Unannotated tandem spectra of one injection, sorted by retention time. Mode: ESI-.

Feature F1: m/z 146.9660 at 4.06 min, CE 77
[61.9884, 999]

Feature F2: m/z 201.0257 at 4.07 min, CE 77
[59.0138, 999]
[61.9884, 210]
[157.0359, 71]
[201.0256, 156]

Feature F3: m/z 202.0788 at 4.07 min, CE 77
[59.0139, 999]
[61.9884, 297]
[138.1159, 76]
[163.0105, 74]
[174.9919, 96]

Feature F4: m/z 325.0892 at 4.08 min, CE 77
[61.9883, 999]

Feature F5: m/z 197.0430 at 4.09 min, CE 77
[61.9883, 999]
[134.8654, 49]
[178.9840, 76]

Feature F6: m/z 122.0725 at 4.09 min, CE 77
[43.0100, 60]
[61.0205, 644]
[61.9884, 999]
[76.0396, 208]
[79.9574, 283]
[94.9810, 127]
[122.0726, 341]

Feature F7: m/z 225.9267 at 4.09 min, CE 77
[61.9883, 999]
[225.9268, 188]

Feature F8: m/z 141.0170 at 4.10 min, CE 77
[59.0139, 999]

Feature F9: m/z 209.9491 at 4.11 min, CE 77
[61.9884, 999]
[209.9491, 250]

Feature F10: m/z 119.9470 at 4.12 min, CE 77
[61.9884, 999]
[119.9471, 53]

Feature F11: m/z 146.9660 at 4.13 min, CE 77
[61.9884, 999]

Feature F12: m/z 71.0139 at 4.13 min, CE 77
[41.0033, 165]
[41.5299, 24]
[43.0189, 40]
[51.6325, 24]
[54.7347, 23]
[71.0139, 999]

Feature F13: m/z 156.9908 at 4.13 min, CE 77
[59.0139, 999]
[61.9884, 44]
[112.9226, 346]

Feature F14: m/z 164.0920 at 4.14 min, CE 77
[41.9986, 68]
[59.0139, 847]
[61.9883, 64]
[90.0099, 269]
[111.8465, 62]
[117.0207, 82]
[119.9966, 87]
[134.0235, 999]
[147.0456, 135]
[156.9541, 68]

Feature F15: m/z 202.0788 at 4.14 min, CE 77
[59.0139, 999]
[61.9884, 423]
[71.0521, 80]
[92.9124, 87]
[174.9927, 149]

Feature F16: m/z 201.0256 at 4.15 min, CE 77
[59.0139, 999]
[61.9884, 170]
[157.0356, 86]
[201.0259, 121]

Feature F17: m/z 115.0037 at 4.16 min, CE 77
[41.0033, 118]
[43.0189, 88]
[44.9982, 88]
[71.0139, 999]
[87.0087, 44]
[115.0038, 439]

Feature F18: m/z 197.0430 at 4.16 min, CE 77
[61.9884, 999]
[134.8655, 67]
[178.9838, 60]

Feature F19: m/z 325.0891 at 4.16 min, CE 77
[61.9884, 999]

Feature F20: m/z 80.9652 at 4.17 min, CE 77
[80.9169, 20]
[80.9652, 999]

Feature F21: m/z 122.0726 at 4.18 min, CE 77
[41.9986, 79]
[45.9934, 56]
[61.0206, 988]
[61.9884, 999]
[76.0396, 355]
[79.9574, 522]
[94.0299, 54]
[94.9809, 197]
[122.0725, 546]

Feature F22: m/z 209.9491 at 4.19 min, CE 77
[61.9883, 999]
[78.9591, 51]
[152.9960, 46]
[209.9490, 256]

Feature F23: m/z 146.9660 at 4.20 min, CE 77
[61.9884, 999]

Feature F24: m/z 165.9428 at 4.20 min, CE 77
[41.9986, 62]
[45.9935, 40]
[61.9884, 999]
[80.9653, 59]
[85.0409, 63]
[101.9810, 403]
[136.0170, 83]

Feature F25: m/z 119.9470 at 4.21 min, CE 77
[61.9884, 999]
[119.9471, 64]

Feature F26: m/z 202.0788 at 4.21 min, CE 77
[59.0139, 999]
[61.9884, 312]
[159.0335, 81]
[174.9932, 84]

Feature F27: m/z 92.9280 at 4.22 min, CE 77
[55.9629, 63]
[65.0145, 83]
[65.9987, 71]
[92.9281, 999]

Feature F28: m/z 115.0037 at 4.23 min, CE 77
[41.0033, 103]
[43.0189, 78]
[44.9982, 97]
[71.0139, 999]
[87.0088, 41]
[115.0038, 437]

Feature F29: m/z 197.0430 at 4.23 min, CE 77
[61.9884, 999]
[134.8655, 51]
[178.9838, 99]

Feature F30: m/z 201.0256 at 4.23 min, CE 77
[59.0139, 999]
[61.9883, 155]
[157.0355, 64]
[201.0259, 118]

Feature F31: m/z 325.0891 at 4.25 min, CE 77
[61.9883, 999]

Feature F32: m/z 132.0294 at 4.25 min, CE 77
[41.0307, 120]
[44.9982, 165]
[59.0413, 200]
[87.0362, 999]
[132.0295, 216]

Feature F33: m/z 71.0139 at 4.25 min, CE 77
[41.0033, 152]
[41.9986, 39]
[43.0190, 48]
[43.6200, 30]
[48.3206, 28]
[71.0139, 999]

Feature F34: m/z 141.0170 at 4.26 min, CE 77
[59.0138, 999]

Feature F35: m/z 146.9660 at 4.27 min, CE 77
[61.9884, 999]

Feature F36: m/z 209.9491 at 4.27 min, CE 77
[61.9884, 999]
[209.9491, 280]

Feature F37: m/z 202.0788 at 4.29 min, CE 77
[59.0139, 999]
[61.9885, 246]
[66.0099, 68]
[168.1413, 58]
[174.9926, 117]
[191.8997, 54]

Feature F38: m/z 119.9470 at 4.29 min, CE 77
[61.9884, 999]
[119.9471, 55]

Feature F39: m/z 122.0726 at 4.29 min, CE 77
[61.0206, 177]
[61.9884, 322]
[79.9574, 78]
[91.0586, 999]
[122.0726, 350]

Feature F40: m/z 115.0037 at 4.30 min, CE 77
[41.0033, 118]
[43.0189, 78]
[44.9982, 83]
[71.0139, 999]
[87.0088, 40]
[115.0038, 465]

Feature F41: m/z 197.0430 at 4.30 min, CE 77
[61.9883, 999]
[134.8658, 47]
[178.9839, 96]

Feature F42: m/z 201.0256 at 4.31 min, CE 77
[59.0139, 999]
[61.9883, 145]
[157.0360, 44]
[201.0255, 112]

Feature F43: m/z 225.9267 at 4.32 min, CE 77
[61.9883, 999]
[225.9268, 187]

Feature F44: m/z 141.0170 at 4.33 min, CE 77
[59.0138, 999]

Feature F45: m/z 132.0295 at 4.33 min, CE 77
[41.0307, 110]
[44.9982, 141]
[59.0413, 193]
[87.0362, 999]
[132.0294, 198]

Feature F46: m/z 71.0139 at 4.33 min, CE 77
[41.0033, 189]
[43.0189, 54]
[45.5225, 29]
[45.9174, 26]
[57.0208, 28]
[62.3012, 31]
[71.0139, 999]

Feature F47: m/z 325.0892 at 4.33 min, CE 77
[61.9883, 999]
[79.9574, 154]
[124.0074, 85]
[135.0315, 66]
[223.0397, 59]
[267.0736, 51]

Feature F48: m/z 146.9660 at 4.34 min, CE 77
[61.9884, 999]

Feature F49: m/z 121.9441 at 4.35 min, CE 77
[61.0206, 500]
[61.9884, 999]
[79.9576, 51]
[91.0586, 290]
[94.0299, 44]
[121.9442, 51]

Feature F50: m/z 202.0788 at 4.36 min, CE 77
[59.0139, 999]
[61.9885, 203]
[137.9408, 58]
[174.9927, 146]

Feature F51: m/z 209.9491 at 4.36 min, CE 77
[61.9884, 999]
[209.9491, 222]

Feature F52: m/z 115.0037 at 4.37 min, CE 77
[41.0033, 123]
[43.0189, 74]
[44.9982, 96]
[71.0139, 999]
[115.0038, 446]

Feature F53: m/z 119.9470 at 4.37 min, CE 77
[61.9884, 999]
[119.9472, 80]

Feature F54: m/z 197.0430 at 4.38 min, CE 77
[61.9884, 999]
[126.0562, 50]
[134.8656, 48]
[178.9836, 111]

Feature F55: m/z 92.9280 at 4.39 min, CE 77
[64.0066, 113]
[65.0146, 135]
[92.9281, 999]

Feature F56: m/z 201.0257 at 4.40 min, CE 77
[59.0139, 66]
[89.0245, 999]

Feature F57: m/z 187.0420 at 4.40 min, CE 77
[42.9997, 146]
[71.0139, 33]
[115.0210, 557]
[187.0420, 999]

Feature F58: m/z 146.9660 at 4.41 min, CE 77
[61.9884, 999]

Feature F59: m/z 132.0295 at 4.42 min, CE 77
[41.0308, 119]
[44.9982, 185]
[59.0414, 166]
[69.0258, 54]
[87.0363, 999]
[132.0294, 233]

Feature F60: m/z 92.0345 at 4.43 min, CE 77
[43.0100, 38]
[45.0257, 283]
[74.0240, 12]
[92.0346, 999]

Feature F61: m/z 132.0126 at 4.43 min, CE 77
[41.0308, 102]
[44.9982, 143]
[59.0413, 178]
[87.0363, 999]
[114.0247, 47]
[132.0126, 903]

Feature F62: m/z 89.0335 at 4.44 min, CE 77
[41.0033, 186]
[43.0190, 999]
[71.0140, 54]

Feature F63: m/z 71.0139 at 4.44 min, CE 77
[41.0033, 241]
[43.0190, 84]
[43.5437, 10]
[44.9982, 36]
[62.9219, 10]
[64.3578, 11]
[71.0140, 999]

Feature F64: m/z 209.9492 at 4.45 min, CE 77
[61.9884, 999]
[152.9960, 47]
[209.9492, 289]

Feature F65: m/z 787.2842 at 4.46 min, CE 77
[137.9661, 701]
[138.9251, 775]
[146.9659, 999]
[300.9471, 714]
[376.9656, 785]
[447.0031, 696]
[477.0097, 701]

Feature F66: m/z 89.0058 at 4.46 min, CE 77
[41.0033, 163]
[43.0190, 999]
[71.0139, 47]

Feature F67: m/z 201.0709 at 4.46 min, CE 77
[59.0139, 47]
[89.0245, 999]

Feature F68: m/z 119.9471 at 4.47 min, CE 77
[61.9884, 999]

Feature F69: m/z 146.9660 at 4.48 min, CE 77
[61.9884, 999]

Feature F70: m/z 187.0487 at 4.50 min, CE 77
[42.9997, 272]
[71.0139, 56]
[115.0209, 999]

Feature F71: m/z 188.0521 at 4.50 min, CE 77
[42.9997, 525]
[61.9884, 50]
[71.0139, 96]
[72.0173, 56]
[89.0244, 48]
[114.0246, 121]
[115.0209, 999]
[116.0243, 874]

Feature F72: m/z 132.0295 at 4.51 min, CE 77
[41.0308, 90]
[42.9998, 41]
[44.9982, 135]
[59.0413, 129]
[87.0363, 999]
[114.0248, 77]
[115.0212, 58]
[132.0296, 175]

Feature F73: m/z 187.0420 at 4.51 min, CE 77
[42.9997, 166]
[71.0139, 38]
[115.0209, 546]
[187.0419, 999]

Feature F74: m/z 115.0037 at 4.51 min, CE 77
[41.0033, 140]
[42.9997, 41]
[43.0190, 101]
[44.9982, 95]
[71.0139, 999]
[115.0038, 438]

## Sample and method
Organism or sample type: Mus musculus
Mass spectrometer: Thermo orbitrap exploris 240
Sample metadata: genotype: MBC knockout; material: differentiated brown adipocytes; time: 24 h; treatment: 13C-labelled BCAA (Leu, Ile, Val) tracer; Cell; chromatography: HILIC; ACQUITY UPLC BEH Amide (100 × 2.1mm, 1.7um)
Dataset: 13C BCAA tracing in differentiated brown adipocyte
